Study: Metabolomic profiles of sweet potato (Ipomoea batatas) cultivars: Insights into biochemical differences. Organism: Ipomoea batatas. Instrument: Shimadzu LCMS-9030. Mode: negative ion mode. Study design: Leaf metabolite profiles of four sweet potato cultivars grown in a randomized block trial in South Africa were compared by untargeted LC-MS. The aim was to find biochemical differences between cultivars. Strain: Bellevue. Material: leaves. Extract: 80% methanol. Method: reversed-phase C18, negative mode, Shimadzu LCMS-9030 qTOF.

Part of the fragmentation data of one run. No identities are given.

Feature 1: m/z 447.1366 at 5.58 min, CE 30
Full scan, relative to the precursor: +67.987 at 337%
No.,peak_mz,Int.
1,447.1345,100
2,161.0237,28
3,279.2322,8
4,310.7234,3

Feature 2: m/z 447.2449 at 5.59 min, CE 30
No.,peak_mz,Int.
1,161.0244,100
2,279.2322,79
3,149.0001,26
4,135.0427,25

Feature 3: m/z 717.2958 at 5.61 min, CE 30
No.,peak_mz,Int.
1,555.2649,100
2,173.0474,88
3,556.9070,53
4,717.2864,49

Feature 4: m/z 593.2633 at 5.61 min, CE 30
No.,peak_mz,Int.
1,593.2635,100

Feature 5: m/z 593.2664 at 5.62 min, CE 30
No.,peak_mz,Int.
1,593.2604,100
2,372.7316,10

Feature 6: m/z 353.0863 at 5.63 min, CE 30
No.,peak_mz,Int.
1,191.0562,100

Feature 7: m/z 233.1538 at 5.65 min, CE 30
No.,peak_mz,Int.
1,233.1535,100

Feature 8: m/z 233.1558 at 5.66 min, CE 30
No.,peak_mz,Int.
1,233.1544,100

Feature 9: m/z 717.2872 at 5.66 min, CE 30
No.,peak_mz,Int.
1,555.2597,100
2,381.2072,62
3,173.0452,51
4,179.0305,33

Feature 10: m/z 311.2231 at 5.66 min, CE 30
No.,peak_mz,Int.
1,183.0107,100

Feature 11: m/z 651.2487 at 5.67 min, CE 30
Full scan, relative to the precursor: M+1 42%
No.,peak_mz,Int.
1,651.2470,100

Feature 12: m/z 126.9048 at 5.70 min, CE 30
No.,peak_mz,Int.
1,126.9044,100
2,105.1304,31

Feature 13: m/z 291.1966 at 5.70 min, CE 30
No.,peak_mz,Int.
1,114.6381,100

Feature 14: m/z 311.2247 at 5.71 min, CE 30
No.,peak_mz,Int.
1,183.0110,100

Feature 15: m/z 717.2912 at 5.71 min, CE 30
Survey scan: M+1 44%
No.,peak_mz,Int.
1,381.2066,100
2,555.2623,73
3,135.0466,50
4,351.0780,49
5,173.0464,47

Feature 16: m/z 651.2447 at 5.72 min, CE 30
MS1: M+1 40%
No.,peak_mz,Int.
1,651.2480,100
2,619.2238,12
3,591.2296,11

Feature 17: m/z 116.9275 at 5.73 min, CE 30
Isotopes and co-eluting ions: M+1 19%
No.,peak_mz,Int.
1,100.9249,100

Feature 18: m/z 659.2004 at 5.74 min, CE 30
No.,peak_mz,Int.
1,511.1948,100

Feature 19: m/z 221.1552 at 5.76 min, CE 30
No.,peak_mz,Int.
1,221.1518,100

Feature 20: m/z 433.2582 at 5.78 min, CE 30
No.,peak_mz,Int.
1,145.0289,100

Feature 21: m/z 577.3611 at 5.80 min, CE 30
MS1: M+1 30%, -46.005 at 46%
No.,peak_mz,Int.
1,471.3365,100
2,489.3450,47
3,557.6405,22

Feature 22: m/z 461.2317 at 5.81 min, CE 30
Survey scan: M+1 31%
No.,peak_mz,Int.
1,293.2105,100
2,275.2030,80

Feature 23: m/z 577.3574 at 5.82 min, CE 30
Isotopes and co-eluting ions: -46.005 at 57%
No.,peak_mz,Int.
1,489.3423,100
2,471.3365,68

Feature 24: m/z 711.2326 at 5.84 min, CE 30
No.,peak_mz,Int.
1,505.2093,100

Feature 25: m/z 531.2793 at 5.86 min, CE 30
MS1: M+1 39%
No.,peak_mz,Int.
1,249.1846,100

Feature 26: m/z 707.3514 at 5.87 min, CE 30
No.,peak_mz,Int.
1,397.1356,100
2,263.2022,47
3,415.1459,29

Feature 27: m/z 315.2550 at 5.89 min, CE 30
No.,peak_mz,Int.
1,171.1026,100

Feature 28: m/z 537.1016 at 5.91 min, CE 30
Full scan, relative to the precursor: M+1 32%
No.,peak_mz,Int.
1,375.0723,100

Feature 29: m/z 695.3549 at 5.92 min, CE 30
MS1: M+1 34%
No.,peak_mz,Int.
1,397.1335,100
2,251.2005,59
3,125.0741,22
4,235.0828,18

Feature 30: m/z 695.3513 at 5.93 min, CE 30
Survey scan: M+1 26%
No.,peak_mz,Int.
1,397.1363,100
2,251.2003,75
3,415.1473,44
4,417.3697,16
5,100.9336,15

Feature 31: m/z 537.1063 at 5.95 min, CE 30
No.,peak_mz,Int.
1,375.0704,100

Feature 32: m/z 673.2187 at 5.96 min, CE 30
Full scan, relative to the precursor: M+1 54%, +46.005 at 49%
No.,peak_mz,Int.
1,673.2161,100
2,641.1984,20
3,525.1772,18

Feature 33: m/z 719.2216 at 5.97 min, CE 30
No.,peak_mz,Int.
1,397.1333,100
2,673.2186,80
3,275.2034,59
4,415.1456,46
5,641.1927,20
6,113.0238,12
7,101.0259,10

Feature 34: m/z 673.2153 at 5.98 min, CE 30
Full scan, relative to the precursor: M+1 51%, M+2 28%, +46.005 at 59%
No.,peak_mz,Int.
1,673.2173,100
2,641.1929,21
3,521.1838,12

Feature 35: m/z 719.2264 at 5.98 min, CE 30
No.,peak_mz,Int.
1,673.2181,100
2,397.1338,57
3,275.2015,52
4,415.1460,28
5,641.1842,21
6,235.0781,8
7,671.5312,7
8,176.1268,6
9,226.9287,4

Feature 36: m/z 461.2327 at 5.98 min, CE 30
No.,peak_mz,Int.
1,293.2116,100
2,145.1853,24

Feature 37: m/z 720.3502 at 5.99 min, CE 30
No.,peak_mz,Int.
1,674.2177,100
2,397.1336,37
3,415.1429,26
4,127.5656,10

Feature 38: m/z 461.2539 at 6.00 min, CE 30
No.,peak_mz,Int.
1,461.2571,100
2,429.2311,73
3,134.0369,71
4,135.0447,66
5,293.2109,61
6,161.0248,50
7,175.0395,42
8,167.0111,34
9,133.0271,32

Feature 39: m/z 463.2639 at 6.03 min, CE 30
No.,peak_mz,Int.
1,134.0358,100

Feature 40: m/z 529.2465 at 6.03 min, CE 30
No.,peak_mz,Int.
1,461.2557,100
2,134.0371,15
3,429.2316,13

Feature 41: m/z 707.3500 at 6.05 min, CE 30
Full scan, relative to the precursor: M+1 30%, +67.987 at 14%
No.,peak_mz,Int.
1,397.1354,100
2,101.0250,21
3,263.2002,20
4,235.0840,19
5,415.1477,18
6,125.0241,18

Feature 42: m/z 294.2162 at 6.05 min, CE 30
No.,peak_mz,Int.
1,146.9497,100

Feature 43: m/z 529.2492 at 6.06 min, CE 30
No.,peak_mz,Int.
1,461.2564,100
2,429.2314,12
3,193.0493,10
4,177.0684,4

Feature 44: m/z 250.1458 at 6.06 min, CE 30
No.,peak_mz,Int.
1,250.1437,100

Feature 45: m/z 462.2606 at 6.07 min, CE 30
No.,peak_mz,Int.
1,462.2563,100
2,430.2348,82
3,162.0277,70
4,135.0439,56
5,134.0358,53
6,161.0236,33
7,180.0396,29

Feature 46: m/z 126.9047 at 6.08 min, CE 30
No.,peak_mz,Int.
1,126.9040,100

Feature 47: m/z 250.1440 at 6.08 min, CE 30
No.,peak_mz,Int.
1,250.1445,100
2,234.1140,29

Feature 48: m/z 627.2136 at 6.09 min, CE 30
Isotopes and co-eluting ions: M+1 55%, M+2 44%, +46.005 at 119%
No.,peak_mz,Int.
1,551.1946,100
2,627.2159,56

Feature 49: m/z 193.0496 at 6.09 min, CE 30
No.,peak_mz,Int.
1,133.0293,100

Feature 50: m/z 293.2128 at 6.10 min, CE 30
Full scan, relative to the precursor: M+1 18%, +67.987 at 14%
No.,peak_mz,Int.
1,221.1517,100

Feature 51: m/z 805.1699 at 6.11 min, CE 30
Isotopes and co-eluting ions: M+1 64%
No.,peak_mz,Int.
1,130.9449,100
2,100.9335,71

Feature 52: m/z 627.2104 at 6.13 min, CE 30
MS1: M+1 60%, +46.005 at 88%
No.,peak_mz,Int.
1,627.2123,100
2,551.1956,92

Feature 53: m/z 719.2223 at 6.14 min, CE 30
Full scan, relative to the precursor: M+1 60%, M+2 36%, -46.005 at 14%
No.,peak_mz,Int.
1,614.2043,100
2,615.2126,16
3,275.2016,13
4,397.1360,10
5,511.1646,10
6,527.1577,9
7,599.2191,6
8,673.2136,6
9,659.2050,5
10,719.2277,4

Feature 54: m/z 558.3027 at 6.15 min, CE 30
No.,peak_mz,Int.
1,276.2065,100

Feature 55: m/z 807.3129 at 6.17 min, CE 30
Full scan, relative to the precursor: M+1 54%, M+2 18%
No.,peak_mz,Int.
1,130.9440,100
2,100.9332,46

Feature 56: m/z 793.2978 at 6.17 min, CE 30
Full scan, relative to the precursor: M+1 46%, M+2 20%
No.,peak_mz,Int.
1,116.9279,100
2,116.9912,3

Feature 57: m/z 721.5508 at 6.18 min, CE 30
No.,peak_mz,Int.
1,397.1360,100
2,277.2173,58
3,415.1464,44
4,235.0825,14
5,101.0241,5
6,179.0564,5
7,119.0347,5
8,305.0887,4
9,161.0451,4
10,287.0775,4

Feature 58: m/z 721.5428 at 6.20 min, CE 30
No.,peak_mz,Int.
1,397.1359,100
2,277.2174,59
3,415.1465,42
4,235.0825,12
5,179.0558,5
6,125.0240,5
7,119.0346,5
8,161.0454,5
9,101.0241,5
10,305.0880,4

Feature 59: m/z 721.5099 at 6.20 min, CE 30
No.,peak_mz,Int.
1,397.1359,100
2,277.2175,54
3,415.1466,40
4,235.0823,12
5,179.0559,5
6,125.0241,5
7,161.0452,4
8,119.0348,4
9,305.0882,4
10,101.0240,4

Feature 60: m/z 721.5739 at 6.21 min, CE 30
No.,peak_mz,Int.
1,397.1360,100
2,277.2175,58
3,415.1465,43
4,235.0823,13
5,161.0453,6
6,179.0558,5
7,125.0241,5
8,101.0241,5
9,119.0349,5
10,305.0885,4

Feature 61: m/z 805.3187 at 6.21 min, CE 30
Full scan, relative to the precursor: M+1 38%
No.,peak_mz,Int.
1,128.9492,100

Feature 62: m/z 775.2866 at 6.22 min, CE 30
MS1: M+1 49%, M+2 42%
No.,peak_mz,Int.
1,775.2817,100
2,303.0174,40
3,739.2623,37
4,729.2787,35
5,461.0380,20
6,244.9756,16
7,371.0052,14
8,387.1636,14

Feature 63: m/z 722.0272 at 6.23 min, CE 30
No.,peak_mz,Int.
1,397.1358,100
2,398.1393,77
3,278.2209,46
4,277.2174,41
5,415.1462,38
6,416.1496,32
7,235.0824,13
8,179.0559,8
9,119.0345,6
10,125.0241,6

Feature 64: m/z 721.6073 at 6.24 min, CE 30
No.,peak_mz,Int.
1,397.1357,100
2,277.2175,62
3,415.1462,43
4,235.0824,13
5,179.0560,6
6,161.0454,5
7,125.0241,5
8,101.0239,5
9,119.0345,4
10,305.0875,4

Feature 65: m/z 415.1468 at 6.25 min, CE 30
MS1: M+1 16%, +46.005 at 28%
No.,peak_mz,Int.
1,101.0246,100
2,269.4317,65

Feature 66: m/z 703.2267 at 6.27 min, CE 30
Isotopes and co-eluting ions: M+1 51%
No.,peak_mz,Int.
1,703.2269,100
2,657.2236,58
3,599.2176,35
4,571.1931,16
5,539.1956,15
6,659.2375,14
7,567.1937,11
8,598.2147,10

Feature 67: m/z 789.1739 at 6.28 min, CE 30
No.,peak_mz,Int.
1,112.9852,100
2,130.9434,28
3,100.9331,20
4,397.1356,15
5,345.2054,11
6,415.1445,5
7,697.3385,4
8,437.1284,3
9,235.0867,3
10,179.0047,2

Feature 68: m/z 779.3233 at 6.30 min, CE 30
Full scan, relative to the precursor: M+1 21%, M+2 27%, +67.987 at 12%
No.,peak_mz,Int.
1,455.0523,100
2,733.2775,65

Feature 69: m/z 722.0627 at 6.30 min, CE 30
No.,peak_mz,Int.
1,397.1358,100
2,398.1393,78
3,278.2205,45
4,277.2174,44
5,415.1463,38
6,416.1499,31
7,235.0823,14
8,179.0561,8
9,101.0241,6
10,161.0452,6

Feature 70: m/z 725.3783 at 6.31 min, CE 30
No.,peak_mz,Int.
1,399.1361,100
2,400.1445,91
3,401.1473,62
4,280.2224,58
5,279.2221,56
6,278.2191,49
7,418.1528,46
8,419.1508,46

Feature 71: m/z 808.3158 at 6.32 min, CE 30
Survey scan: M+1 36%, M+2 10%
No.,peak_mz,Int.
1,130.9436,100
2,100.9330,55
3,131.9442,35
4,101.9336,20
5,131.0091,4

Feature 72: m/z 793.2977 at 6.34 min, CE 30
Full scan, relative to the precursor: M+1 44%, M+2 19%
No.,peak_mz,Int.
1,116.9281,100
2,117.0001,2

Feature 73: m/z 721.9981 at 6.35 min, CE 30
No.,peak_mz,Int.
1,397.1360,100
2,398.1393,81
3,278.2208,46
4,277.2177,41
5,415.1463,41
6,416.1499,32
7,235.0824,14
8,179.0559,8
9,119.0347,7
10,161.0453,6

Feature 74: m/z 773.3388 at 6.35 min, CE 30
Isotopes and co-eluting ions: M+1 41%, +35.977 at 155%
No.,peak_mz,Int.
1,154.2623,100

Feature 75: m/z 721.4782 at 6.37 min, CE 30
No.,peak_mz,Int.
1,397.1360,100
2,277.2175,52
3,415.1467,39
4,235.0824,12
5,179.0563,6
6,101.0240,4
7,125.0241,4
8,119.0345,4
9,161.0451,4
10,305.0884,4

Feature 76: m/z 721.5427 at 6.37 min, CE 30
No.,peak_mz,Int.
1,397.1357,100
2,277.2175,58
3,415.1465,40
4,235.0824,12
5,179.0561,5
6,119.0345,5
7,161.0453,5
8,101.0240,5
9,125.0238,4
10,113.0241,4

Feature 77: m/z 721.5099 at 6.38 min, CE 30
No.,peak_mz,Int.
1,397.1360,100
2,277.2175,53
3,415.1465,40
4,235.0826,12
5,179.0559,5
6,125.0241,5
7,161.0453,5
8,101.0243,4
9,119.0345,4
10,305.0881,4

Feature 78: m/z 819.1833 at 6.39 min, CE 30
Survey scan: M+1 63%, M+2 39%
No.,peak_mz,Int.
1,130.9440,100
2,100.9337,45
3,757.1465,8
4,569.1692,6
5,614.2033,5
6,526.1439,3

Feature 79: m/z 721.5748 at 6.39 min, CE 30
No.,peak_mz,Int.
1,397.1359,100
2,277.2177,57
3,415.1465,44
4,235.0825,13
5,179.0559,6
6,125.0240,5
7,161.0453,5
8,119.0344,5
9,101.0240,5
10,305.0879,4

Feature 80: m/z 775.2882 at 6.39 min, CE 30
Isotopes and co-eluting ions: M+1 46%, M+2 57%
No.,peak_mz,Int.
1,775.2915,100
2,387.1638,60
3,739.2610,45
4,431.0292,30
5,242.9593,26
6,729.2802,26
7,116.9287,20
8,739.2762,20
9,304.9988,20

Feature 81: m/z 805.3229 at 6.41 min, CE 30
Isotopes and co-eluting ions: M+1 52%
No.,peak_mz,Int.
1,116.9280,100
2,128.9492,96
3,397.1443,10
4,129.1577,6

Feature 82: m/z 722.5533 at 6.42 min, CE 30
No.,peak_mz,Int.
1,397.1358,100
2,398.1393,75
3,278.2208,53
4,277.2172,46
5,415.1464,38
6,416.1494,33
7,235.0822,12
8,179.0558,8
9,125.0245,8
10,161.0451,8

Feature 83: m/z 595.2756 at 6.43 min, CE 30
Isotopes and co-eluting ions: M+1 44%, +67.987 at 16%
No.,peak_mz,Int.
1,527.2874,100
2,277.2167,83
3,249.0619,21
4,113.0229,19
5,267.0733,17

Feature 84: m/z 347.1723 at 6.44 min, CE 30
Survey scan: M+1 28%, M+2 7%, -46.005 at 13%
No.,peak_mz,Int.
1,217.0711,100
2,301.1641,56
3,285.1348,45

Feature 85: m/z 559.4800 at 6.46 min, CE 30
No.,peak_mz,Int.
1,277.2175,100
2,253.0931,11

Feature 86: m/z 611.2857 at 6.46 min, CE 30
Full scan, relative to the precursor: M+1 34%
No.,peak_mz,Int.
1,248.5805,100

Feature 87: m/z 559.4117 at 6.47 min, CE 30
No.,peak_mz,Int.
1,277.2175,100
2,253.0930,11

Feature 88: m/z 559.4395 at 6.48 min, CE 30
No.,peak_mz,Int.
1,277.2176,100
2,253.0930,12

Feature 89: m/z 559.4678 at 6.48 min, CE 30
No.,peak_mz,Int.
1,277.2176,100
2,253.0929,11

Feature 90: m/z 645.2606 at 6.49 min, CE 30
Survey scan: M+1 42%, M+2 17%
No.,peak_mz,Int.
1,100.9331,100
2,130.9440,83
3,483.0164,4
4,372.8196,3
5,565.9551,3

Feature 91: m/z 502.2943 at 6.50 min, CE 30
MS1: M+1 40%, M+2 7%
No.,peak_mz,Int.
1,277.2178,100

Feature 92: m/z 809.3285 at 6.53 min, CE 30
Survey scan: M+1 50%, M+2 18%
No.,peak_mz,Int.
1,130.9440,100
2,100.9331,48

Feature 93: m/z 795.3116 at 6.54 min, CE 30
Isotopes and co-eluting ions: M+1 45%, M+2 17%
No.,peak_mz,Int.
1,116.9280,100
2,118.9265,3
3,117.2231,3

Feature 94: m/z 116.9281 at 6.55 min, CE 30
No.,peak_mz,Int.
1,100.9251,100

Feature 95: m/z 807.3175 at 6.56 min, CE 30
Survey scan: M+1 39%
No.,peak_mz,Int.
1,130.9434,100
2,100.9329,45
3,128.9491,32

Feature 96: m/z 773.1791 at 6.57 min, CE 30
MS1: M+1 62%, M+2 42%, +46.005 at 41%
No.,peak_mz,Int.
1,130.9438,100
2,100.9334,43
3,110.4061,4

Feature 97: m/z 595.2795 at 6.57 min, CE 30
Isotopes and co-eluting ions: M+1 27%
No.,peak_mz,Int.
1,527.2880,100
2,277.2173,61
3,249.0617,20
4,113.0236,19

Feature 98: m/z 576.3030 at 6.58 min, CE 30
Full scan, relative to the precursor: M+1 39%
No.,peak_mz,Int.
1,225.0095,100
2,165.9873,82

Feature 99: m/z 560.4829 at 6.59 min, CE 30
No.,peak_mz,Int.
1,278.2208,100
2,277.2173,60
3,253.0930,11
4,254.0966,5
5,278.3161,3
6,277.3118,2
7,161.0454,2

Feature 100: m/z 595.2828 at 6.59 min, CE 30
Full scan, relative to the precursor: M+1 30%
No.,peak_mz,Int.
1,527.2908,100
2,277.2166,88
3,249.0619,63
4,113.0232,28
